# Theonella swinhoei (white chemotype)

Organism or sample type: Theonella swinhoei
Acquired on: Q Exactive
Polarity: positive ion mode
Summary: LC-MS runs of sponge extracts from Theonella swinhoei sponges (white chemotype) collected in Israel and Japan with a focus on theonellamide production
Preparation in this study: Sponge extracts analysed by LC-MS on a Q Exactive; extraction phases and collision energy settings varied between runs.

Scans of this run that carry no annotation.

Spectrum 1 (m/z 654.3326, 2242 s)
581.2432 21, 525.1798 29, 469.1171 12, 393.0858 19, 374.3024 11, 337.0234 25, 228.2039 19, 227.2005 95, 172.1414 12, 171.1380 90, 129.0548 10, 117.0914 16, 115.0756 9, 89.0603 11, 87.0447 16, 59.0500 100, 57.0707 20, 57.0344 19

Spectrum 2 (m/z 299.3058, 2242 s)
149.1326 32, 135.1170 46, 121.1015 40, 114.0917 34, 111.1172 45, 111.0809 26, 109.1016 36, 107.0859 24, 100.0762 32, 97.1017 96, 97.0653 24, 95.0861 55, 85.1018 25, 83.0861 100, 81.0705 49, 71.0863 42, 69.0707 88, 57.0708 50

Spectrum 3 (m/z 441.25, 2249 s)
383.2072 8, 382.2039 28, 366.2312 16, 355.2119 22, 354.2087 92, 353.2082 7, 341.2359 8, 341.1752 5, 339.2213 7, 338.2365 23, 335.1900 7, 325.2049 6, 311.1893 9, 302.2556 11, 301.7539 42, 301.2524 100, 213.1460 5, 157.0836 7

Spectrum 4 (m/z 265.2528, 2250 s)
165.0068 38, 164.9852 29, 135.1168 47, 121.1014 50, 111.1170 29, 109.1016 67, 107.0859 29, 97.1017 67, 95.0860 100, 93.0704 35, 84.9603 43, 83.0861 74, 81.0705 99, 71.0863 33, 69.0706 87, 67.0550 37, 57.0707 42, 55.0551 30

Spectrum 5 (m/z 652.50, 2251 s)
637.3058 4, 581.2426 13, 562.4478 4, 525.1794 6, 447.2919 2, 338.2370 5, 325.2040 2, 313.2029 2, 299.1894 3, 283.2608 2, 282.2798 3, 233.1748 3, 228.2039 17, 227.2005 100

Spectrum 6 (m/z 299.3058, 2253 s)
149.1325 33, 135.1169 49, 121.1014 40, 114.0916 36, 111.1171 44, 111.0807 28, 109.1015 35, 107.0859 25, 100.0761 33, 97.1017 96, 97.0653 26, 95.0861 54, 85.1017 26, 83.0861 100, 81.0705 49, 71.0863 44, 69.0706 86, 57.0707 52

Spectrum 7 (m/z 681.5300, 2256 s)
679.4586 11, 621.4158 3, 551.3278 4, 505.3352 3, 495.2648 6, 486.1718 3, 485.1740 5, 484.1708 11, 411.1415 4, 401.3412 3, 401.2582 4, 400.2533 19, 399.2502 60, 303.1472 3, 302.1440 22, 301.1406 100, 233.1747 4, 189.0159 13

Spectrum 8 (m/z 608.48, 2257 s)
563.3766 9, 505.3348 9, 447.2929 11, 389.2504 10, 355.0695 14, 329.1718 22, 325.2038 12, 311.1893 13, 284.2944 10, 283.2616 15, 282.2791 12, 228.2039 16, 227.2004 100, 199.1693 15, 175.1330 18, 174.9921 16, 172.1414 9, 171.1380 75

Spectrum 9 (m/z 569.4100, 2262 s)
569.4016 100, 563.3768 4, 505.3346 3, 489.3185 5, 447.2931 3, 389.2507 2, 368.3519 3, 313.2041 5, 286.3010 3, 285.2979 9, 284.2945 18, 252.1482 2, 233.1743 4, 227.2004 10, 223.1272 2, 175.1329 8, 157.1222 3, 157.0860 3

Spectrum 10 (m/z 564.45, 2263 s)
325.2050 4, 285.2979 16, 284.2944 100, 283.2827 16, 282.2788 70, 266.2555 7, 265.2522 31, 253.1408 4, 248.2453 9, 247.2418 40, 228.2039 8, 227.2003 46, 191.1790 6, 177.1637 7, 175.1328 6, 172.1413 4, 171.1379 32, 163.1480 10

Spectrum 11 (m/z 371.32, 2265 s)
357.0684 5, 356.0700 7, 355.0696 18, 343.0804 4, 331.2143 5, 313.2042 12, 303.0197 3, 300.0618 3, 299.0616 8, 287.0069 17, 286.0096 27, 285.0094 100, 269.9786 3, 268.9776 13, 268.2633 12, 266.9981 3, 129.0547 12, 111.0444 8

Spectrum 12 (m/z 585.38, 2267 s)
585.3781 43, 583.3915 11, 563.3761 10, 505.3331 9, 447.2925 7, 416.1467 12, 319.1946 7, 313.2731 15, 313.2045 9, 306.2761 13, 305.2646 19, 304.2607 100, 256.2631 6, 253.1410 9, 233.1745 14, 228.2039 9, 227.2005 41, 175.1330 26

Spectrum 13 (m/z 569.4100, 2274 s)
569.4016 100, 563.3768 3, 505.3333 3, 489.3185 4, 447.2932 2, 389.2511 2, 368.3516 2, 313.2726 2, 313.2046 3, 299.2585 2, 285.2984 5, 284.2945 12, 252.1481 2, 233.1743 2, 227.2005 7, 175.1331 6, 171.1018 2, 157.1222 2

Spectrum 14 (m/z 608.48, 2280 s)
563.3760 3, 505.3339 3, 447.2933 3, 389.2502 3, 368.3513 3, 355.0695 4, 325.2042 5, 311.1894 3, 284.2944 2, 283.2625 3, 233.1743 4, 228.2036 15, 227.2004 100, 175.1330 9, 172.1412 8, 171.1379 74

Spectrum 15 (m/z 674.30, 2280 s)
463.1939 25, 462.1891 77, 437.0910 17, 431.2205 28, 430.2171 100, 406.1270 15, 393.2976 38, 390.1669 19, 389.1602 22, 381.0283 26, 358.1956 32, 338.3415 88, 321.3148 53, 303.3045 46, 284.2945 20, 233.1748 16, 227.2004 34, 195.0839 29

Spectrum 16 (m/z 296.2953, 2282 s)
165.9923 37, 148.9896 77, 135.1169 33, 133.0173 33, 130.1593 40, 121.1015 43, 109.1016 57, 97.1017 64, 95.0861 89, 90.9483 35, 83.0861 89, 81.0705 82, 76.0764 35, 74.0607 34, 71.0863 56, 69.0706 100, 67.0550 41, 57.0707 74

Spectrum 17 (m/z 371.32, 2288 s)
358.1042 3, 357.0680 5, 356.0700 7, 355.0695 18, 343.0804 5, 331.2144 6, 325.2046 3, 313.2042 13, 299.0613 8, 287.0068 15, 286.0095 26, 285.0093 100, 268.9776 12, 268.2632 14, 266.9981 3, 167.0553 3, 129.0547 13, 111.0444 9

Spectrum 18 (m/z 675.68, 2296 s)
621.4183 19, 463.1902 24, 462.1892 77, 431.2204 32, 430.2170 98, 393.2972 42, 390.1656 20, 389.1603 24, 381.0279 22, 358.1955 36, 339.3433 24, 339.2849 19, 338.3414 100, 321.3148 58, 303.3043 52, 284.2946 55, 233.1747 27, 195.0838 33

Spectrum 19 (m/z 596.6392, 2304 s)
563.3788 9, 534.2755 9, 533.2722 24, 517.3646 16, 369.3553 27, 368.3521 100, 355.0699 8, 313.2045 19, 311.2894 17, 299.1888 8, 299.0616 21, 285.2980 10, 284.2946 75, 282.2791 17, 255.2317 12, 247.2420 8, 233.1745 22, 227.2002 8

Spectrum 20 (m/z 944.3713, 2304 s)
495.2656 11, 485.1756 10, 484.1721 32, 483.1867 26, 439.2017 5, 430.2359 5, 429.2321 5, 413.1401 7, 412.1449 24, 411.1418 100, 284.2943 8, 195.0837 5, 149.0255 5, 95.0878 6, 89.0620 8, 87.0463 5, 81.0721 5, 72.0467 12

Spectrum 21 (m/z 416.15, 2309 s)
416.1472 100, 403.1223 8, 402.1276 17, 401.1237 66, 396.4197 13, 369.2668 13, 361.0927 9, 333.2508 5, 331.2143 25, 327.2201 7, 314.2075 10, 313.2048 47, 303.1830 6, 295.1931 6, 253.0345 11, 195.0836 14, 139.0213 11, 130.1591 7

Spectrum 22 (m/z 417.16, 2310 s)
417.1545 100, 403.1255 2, 402.1262 6, 401.1238 21, 369.2679 4, 361.0929 2, 333.2502 2, 331.2142 9, 327.2205 2, 314.2086 4, 313.2048 16, 303.1846 3, 295.1945 3, 285.1733 2, 253.0350 3, 195.0838 4, 149.0233 27, 139.0210 3

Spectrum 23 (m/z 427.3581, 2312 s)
324.3254 29, 171.1166 25, 149.1325 26, 137.1324 21, 135.1169 28, 123.1170 36, 121.1014 35, 109.1015 65, 107.0859 31, 97.1017 21, 95.0860 86, 93.0704 19, 83.0861 32, 81.0705 100, 71.0863 32, 69.0706 58, 67.0550 19, 57.0707 35

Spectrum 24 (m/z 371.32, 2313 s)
357.0677 6, 356.0700 8, 355.0695 20, 313.2042 4, 303.0200 2, 300.0616 2, 299.0613 8, 287.0067 17, 286.0095 27, 285.0094 100, 269.9785 3, 268.9778 13, 268.2634 4, 266.9983 3, 167.0554 3, 129.0547 5, 111.0444 3

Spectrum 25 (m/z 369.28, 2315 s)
355.0694 23, 325.2042 4, 313.2041 3, 311.1901 3, 303.0197 3, 299.0613 8, 285.0092 100, 268.9778 12, 268.2631 16, 266.9982 3, 167.0553 2, 147.1167 3, 135.1170 3, 129.0547 11, 111.0444 8, 109.1014 3

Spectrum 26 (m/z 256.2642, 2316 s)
256.2632 100, 133.0859 4, 121.1014 4, 109.1015 5, 102.0917 9, 97.1017 7, 97.0653 4, 95.0861 8, 89.0603 12, 88.0763 14, 85.1017 6, 83.0861 10, 81.0705 7, 71.0863 13, 69.0706 14, 67.0550 4, 57.0707 19, 55.0551 4

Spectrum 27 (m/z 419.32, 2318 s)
417.1544 100, 403.1205 4, 402.1272 6, 361.0930 3, 341.2673 3, 331.2155 2, 313.2047 5, 253.0350 2, 195.0839 4, 151.0962 3, 150.0268 4, 149.0233 39, 139.0212 3, 133.0860 2

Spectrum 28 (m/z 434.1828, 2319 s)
418.1583 23, 417.1548 75, 361.0923 39, 253.0350 36, 195.0838 79, 171.1379 25, 149.0233 41, 139.0213 78, 133.0860 29, 98.9846 12, 95.0861 13, 89.0603 100, 85.1018 35, 81.0705 12, 71.0863 63, 69.0707 13, 59.0500 26, 57.0707 71

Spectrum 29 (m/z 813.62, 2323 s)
811.5182 6, 795.5421 4, 753.4786 2, 737.5018 4, 679.4586 4, 621.4212 4, 563.3765 3, 505.3330 3, 447.2934 4, 423.3441 6, 413.2669 3, 389.2502 3, 301.1401 3, 256.2348 5, 255.2315 24, 233.1742 4, 228.2037 18, 227.2003 100

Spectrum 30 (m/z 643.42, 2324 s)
641.4344 13, 637.3912 7, 621.4172 15, 563.3768 13, 505.3341 11, 447.2926 10, 414.2692 26, 413.2658 81, 389.2519 7, 360.3226 10, 331.2136 7, 313.2036 14, 304.2603 7, 301.1407 24, 283.2624 12, 254.1441 15, 253.1407 100, 233.1745 21
